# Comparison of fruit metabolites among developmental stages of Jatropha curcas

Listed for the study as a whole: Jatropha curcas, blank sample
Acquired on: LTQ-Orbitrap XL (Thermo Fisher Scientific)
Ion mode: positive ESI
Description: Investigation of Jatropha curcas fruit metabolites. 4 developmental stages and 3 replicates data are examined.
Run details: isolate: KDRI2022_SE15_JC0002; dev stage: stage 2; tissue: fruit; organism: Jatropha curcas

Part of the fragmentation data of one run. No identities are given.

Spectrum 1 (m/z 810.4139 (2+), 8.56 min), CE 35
1221.493;14, 1165.476;21, 1164.486;34, 1065.411;15, 994.474;10, 801.800;27
788.606;16, 787.792;19, 737.121;98, 736.320;100, 722.666;25, 680.993;17
680.056;85, 666.116;17

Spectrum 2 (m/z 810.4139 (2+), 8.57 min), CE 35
1221.540;8, 1165.535;14, 1164.511;19, 1066.479;6, 1065.414;7, 802.507;9
801.841;30, 788.061;19, 737.677;22, 736.627;100, 722.693;13, 680.555;30
679.880;36, 666.118;14

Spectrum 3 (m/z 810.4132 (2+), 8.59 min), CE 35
1221.543;14, 1165.476;18, 1164.472;33, 1065.403;13, 801.966;22, 788.592;17
787.879;17, 737.073;100, 736.369;99, 723.136;11, 681.063;17, 680.074;82
666.580;14, 665.889;13

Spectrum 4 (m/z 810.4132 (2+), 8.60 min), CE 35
1222.493;8, 1221.489;8, 1165.448;16, 1164.430;16, 1066.437;7, 1065.429;8
802.097;55, 788.235;15, 737.507;19, 736.668;100, 722.715;16, 680.254;64
666.534;10, 665.873;7

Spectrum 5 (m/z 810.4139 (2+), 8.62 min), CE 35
1222.526;10, 1221.502;12, 1165.487;18, 1164.490;29, 1065.433;14, 801.999;14
788.596;16, 787.778;15, 737.124;85, 736.331;100, 722.459;14, 680.597;50
679.823;39, 666.067;19

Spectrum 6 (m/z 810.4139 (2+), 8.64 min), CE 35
1222.494;9, 1221.466;9, 1165.512;21, 1164.484;24, 1065.493;11, 802.147;75
788.549;19, 737.012;100, 736.373;52, 723.242;14, 722.410;7, 680.529;47
679.754;35, 666.179;18

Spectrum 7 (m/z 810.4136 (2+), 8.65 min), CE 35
1222.538;5, 1221.581;7, 1165.465;11, 1164.425;20, 1065.526;8, 994.397;5
801.817;12, 788.086;18, 737.538;19, 736.576;100, 723.325;9, 722.335;7
680.159;59, 666.126;12

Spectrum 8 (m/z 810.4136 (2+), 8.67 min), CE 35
1222.608;6, 1221.521;8, 1165.548;16, 1164.457;19, 1065.460;8, 802.518;23
801.849;39, 788.139;15, 737.415;22, 736.640;100, 723.044;12, 680.992;11
680.116;53, 666.122;16

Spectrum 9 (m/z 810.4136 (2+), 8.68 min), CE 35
1221.503;6, 1165.496;11, 1164.497;16, 1065.474;8, 801.733;13, 793.188;6
788.139;13, 737.599;19, 736.624;100, 723.036;8, 722.406;6, 680.486;27
679.820;26, 666.089;12

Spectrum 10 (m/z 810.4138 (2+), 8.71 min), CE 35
1221.513;11, 1165.476;18, 1164.431;29, 1065.486;14, 801.744;22, 788.527;14
787.868;13, 737.099;96, 736.371;100, 722.587;21, 681.023;18, 680.046;82
666.658;15, 665.893;13

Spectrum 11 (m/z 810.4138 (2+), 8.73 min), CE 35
1222.519;7, 1221.446;7, 1165.529;16, 1164.456;18, 1065.453;8, 802.517;21
801.823;35, 788.193;15, 737.504;15, 736.647;100, 722.713;13, 680.520;40
679.839;21, 666.129;14

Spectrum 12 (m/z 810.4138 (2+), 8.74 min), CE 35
1222.577;10, 1221.459;12, 1165.518;17, 1164.518;31, 1065.501;14, 801.853;24
793.631;13, 787.972;18, 737.069;80, 736.382;100, 722.648;20, 681.029;17
680.074;78, 665.892;16

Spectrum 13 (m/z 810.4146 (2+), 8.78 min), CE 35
1222.567;6, 1221.446;7, 1165.464;11, 1164.381;18, 1065.451;8, 801.821;16
788.942;7, 787.983;12, 737.493;19, 736.547;100, 722.628;14, 680.527;31
679.839;29, 666.088;14

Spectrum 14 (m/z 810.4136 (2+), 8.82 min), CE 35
1221.553;12, 1165.553;18, 1164.477;29, 1065.497;15, 801.973;21, 793.156;12
788.602;13, 787.851;16, 737.064;90, 736.349;100, 722.650;22, 681.035;17
680.062;85, 665.930;13

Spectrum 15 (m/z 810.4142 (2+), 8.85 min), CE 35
1221.528;7, 1165.563;10, 1164.504;19, 1065.453;9, 801.820;13, 793.249;6
788.140;17, 737.574;20, 736.618;100, 723.069;8, 722.441;8, 680.622;32
679.754;27, 666.060;13

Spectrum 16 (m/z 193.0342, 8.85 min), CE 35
174.922;100, 157.067;3, 146.990;10

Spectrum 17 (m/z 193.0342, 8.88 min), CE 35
175.037;100, 146.939;6

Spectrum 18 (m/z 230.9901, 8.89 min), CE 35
213.191;90, 212.083;100, 203.185;11, 202.174;13, 194.227;18, 186.874;66
185.065;16, 184.057;17, 183.158;7, 161.089;7, 159.062;8, 149.099;7
144.128;7, 143.070;21

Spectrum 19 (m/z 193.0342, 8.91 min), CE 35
175.010;100, 147.014;6

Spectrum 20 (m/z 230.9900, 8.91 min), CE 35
214.188;8, 213.092;67, 212.087;100, 211.098;7, 202.213;9, 195.144;15
194.093;39, 186.962;23, 184.054;4, 182.097;19, 174.139;6, 171.130;4
170.185;4, 142.130;30

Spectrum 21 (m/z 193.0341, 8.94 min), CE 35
174.910;100, 147.112;7

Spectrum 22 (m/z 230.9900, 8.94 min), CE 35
214.242;9, 213.066;62, 212.016;100, 202.179;7, 195.235;19, 194.095;32
189.124;4, 187.070;16, 186.195;5, 185.180;3, 182.015;15, 174.164;9
170.058;5, 142.181;18

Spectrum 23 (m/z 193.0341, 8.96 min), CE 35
175.060;100, 146.969;5

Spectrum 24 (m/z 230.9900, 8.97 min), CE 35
214.199;11, 213.151;88, 212.062;100, 195.117;19, 194.180;31, 187.074;17
185.118;6, 182.113;10, 174.186;9, 170.117;4, 155.129;5, 149.141;5
143.147;5, 142.034;22

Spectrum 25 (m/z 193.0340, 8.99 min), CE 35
174.950;100, 147.039;6

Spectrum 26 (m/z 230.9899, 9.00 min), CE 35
214.129;14, 213.081;82, 212.023;100, 203.190;4, 196.169;4, 195.178;18
194.161;31, 189.031;5, 186.949;22, 182.120;15, 174.118;14, 171.039;5
155.125;4, 142.088;25

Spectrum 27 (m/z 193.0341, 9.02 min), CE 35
174.928;100, 147.108;6

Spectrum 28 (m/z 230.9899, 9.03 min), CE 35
214.248;7, 213.134;70, 212.033;100, 203.199;3, 202.208;4, 196.172;5
195.074;22, 194.109;36, 187.108;17, 184.165;8, 182.153;13, 170.073;5
144.090;4, 141.991;29

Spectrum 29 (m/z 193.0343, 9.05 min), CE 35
174.921;100, 146.985;8

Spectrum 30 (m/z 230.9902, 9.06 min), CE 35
214.060;13, 213.090;72, 212.101;100, 203.187;5, 202.167;10, 195.155;28
194.073;47, 186.962;21, 186.101;9, 184.157;8, 182.014;18, 174.222;16
142.070;25, 86.081;5

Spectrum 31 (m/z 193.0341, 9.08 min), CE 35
174.895;100, 146.962;8

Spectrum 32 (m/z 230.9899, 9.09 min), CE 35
214.176;10, 213.033;72, 212.094;100, 211.106;8, 202.182;7, 196.228;6
195.117;20, 193.981;39, 187.011;26, 186.200;9, 185.191;7, 184.123;9
182.124;19, 142.067;25

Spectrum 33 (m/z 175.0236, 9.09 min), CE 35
158.200;3, 157.055;88, 146.937;100, 139.055;3, 133.062;6, 130.037;21
128.989;56, 122.065;21, 112.123;8, 105.027;2, 88.021;21

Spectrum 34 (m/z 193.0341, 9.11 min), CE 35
174.915;100, 147.007;8

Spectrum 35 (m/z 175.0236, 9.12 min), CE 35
156.920;79, 146.985;100, 139.121;4, 130.129;3, 129.037;58, 122.030;2

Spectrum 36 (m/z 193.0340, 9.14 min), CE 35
175.166;100, 174.557;15, 146.949;8

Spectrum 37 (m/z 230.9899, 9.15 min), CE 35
213.018;100, 212.002;76, 203.219;12, 202.099;19, 195.095;18, 194.178;22
189.143;9, 187.015;83, 185.112;16, 184.142;10, 182.185;11, 171.182;13
149.143;10, 143.133;16

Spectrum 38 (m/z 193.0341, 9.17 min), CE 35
174.910;100, 156.969;2, 147.081;7

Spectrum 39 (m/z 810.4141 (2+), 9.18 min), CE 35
1221.542;13, 1165.514;17, 1164.506;32, 1065.476;15, 802.498;15, 801.812;47
788.576;14, 787.860;13, 737.020;72, 736.386;100, 722.722;26, 680.519;40
679.842;52, 666.076;21

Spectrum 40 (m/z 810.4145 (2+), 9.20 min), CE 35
1221.503;7, 1165.463;9, 1164.446;18, 1066.400;5, 1065.369;7, 801.696;12
788.060;16, 737.599;17, 736.587;100, 722.623;11, 681.072;12, 680.068;51
666.589;7, 665.830;7

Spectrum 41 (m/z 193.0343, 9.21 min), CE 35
174.898;100, 165.002;3, 157.009;7, 146.968;15

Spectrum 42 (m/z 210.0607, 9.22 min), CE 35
192.932;100, 174.962;11

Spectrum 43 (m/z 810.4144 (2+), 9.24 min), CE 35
1221.500;7, 1165.504;12, 1164.468;20, 1065.449;9, 801.771;15, 793.175;6
788.025;16, 737.634;19, 736.599;100, 723.180;7, 722.459;7, 680.556;33
679.774;29, 666.091;12

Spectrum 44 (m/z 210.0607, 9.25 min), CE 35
192.852;100, 191.078;2, 175.003;11

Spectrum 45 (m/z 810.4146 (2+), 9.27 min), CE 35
1221.541;14, 1165.485;19, 1164.509;32, 1065.480;14, 801.737;25, 793.688;9
788.088;25, 737.060;97, 736.400;100, 722.658;23, 681.119;16, 680.416;41
679.773;45, 666.110;26

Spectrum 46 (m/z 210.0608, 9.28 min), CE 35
192.854;100, 191.182;3, 174.951;11

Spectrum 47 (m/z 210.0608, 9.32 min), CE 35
192.860;100, 191.102;3, 174.963;10

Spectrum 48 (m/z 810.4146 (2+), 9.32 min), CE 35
1221.498;9, 1165.582;13, 1164.520;21, 1065.417;9, 801.805;14, 793.082;6
788.105;16, 737.545;21, 736.633;100, 722.911;9, 681.051;12, 680.058;49
666.530;8, 665.888;8

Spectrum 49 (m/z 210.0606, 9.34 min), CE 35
192.897;100, 191.154;3, 174.974;11

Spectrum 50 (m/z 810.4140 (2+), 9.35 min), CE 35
1222.550;9, 1221.483;14, 1165.492;19, 1164.543;32, 1065.448;14, 801.868;25
793.211;11, 788.109;26, 737.066;94, 736.345;100, 722.624;23, 680.550;49
679.881;56, 666.115;23

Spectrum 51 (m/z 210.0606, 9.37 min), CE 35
192.883;100, 191.114;4, 175.001;11

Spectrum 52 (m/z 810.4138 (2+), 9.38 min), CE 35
1221.665;13, 1165.512;19, 1164.471;34, 1065.493;13, 801.854;28, 788.511;16
787.831;12, 737.152;100, 736.402;96, 723.136;10, 722.329;13, 681.069;17
680.052;79, 666.081;25

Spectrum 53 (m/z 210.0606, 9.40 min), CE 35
192.876;100, 191.130;4, 174.926;11

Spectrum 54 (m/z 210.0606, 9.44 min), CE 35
192.919;100, 191.112;5, 175.004;11

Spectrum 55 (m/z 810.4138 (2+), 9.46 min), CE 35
1222.546;6, 1221.508;8, 1165.531;15, 1164.447;18, 1065.472;9, 802.039;59
788.864;6, 788.117;13, 737.499;16, 736.644;100, 722.716;13, 680.976;12
680.090;51, 666.151;17

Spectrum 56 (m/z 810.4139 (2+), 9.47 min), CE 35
1221.536;8, 1165.537;12, 1164.482;17, 1065.448;8, 801.983;11, 793.210;8
788.634;8, 787.778;8, 736.819;100, 736.167;14, 722.473;8, 681.063;11
680.085;49, 666.527;8

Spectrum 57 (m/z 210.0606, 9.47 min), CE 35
192.897;100, 191.068;5, 175.024;11

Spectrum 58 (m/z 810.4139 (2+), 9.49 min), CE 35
1222.496;9, 1221.523;9, 1165.479;20, 1164.479;21, 1065.392;10, 802.551;33
801.859;40, 788.391;11, 737.046;100, 736.369;52, 722.742;16, 681.049;13
680.139;66, 666.148;18

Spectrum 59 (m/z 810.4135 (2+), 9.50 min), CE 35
1222.559;6, 1221.431;7, 1165.575;13, 1164.490;16, 1066.450;5, 1065.420;7
802.044;12, 788.106;14, 737.570;18, 736.611;100, 722.685;12, 681.055;12
680.067;48, 666.101;12

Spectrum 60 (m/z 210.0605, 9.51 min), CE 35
192.893;100, 191.058;5, 174.970;10
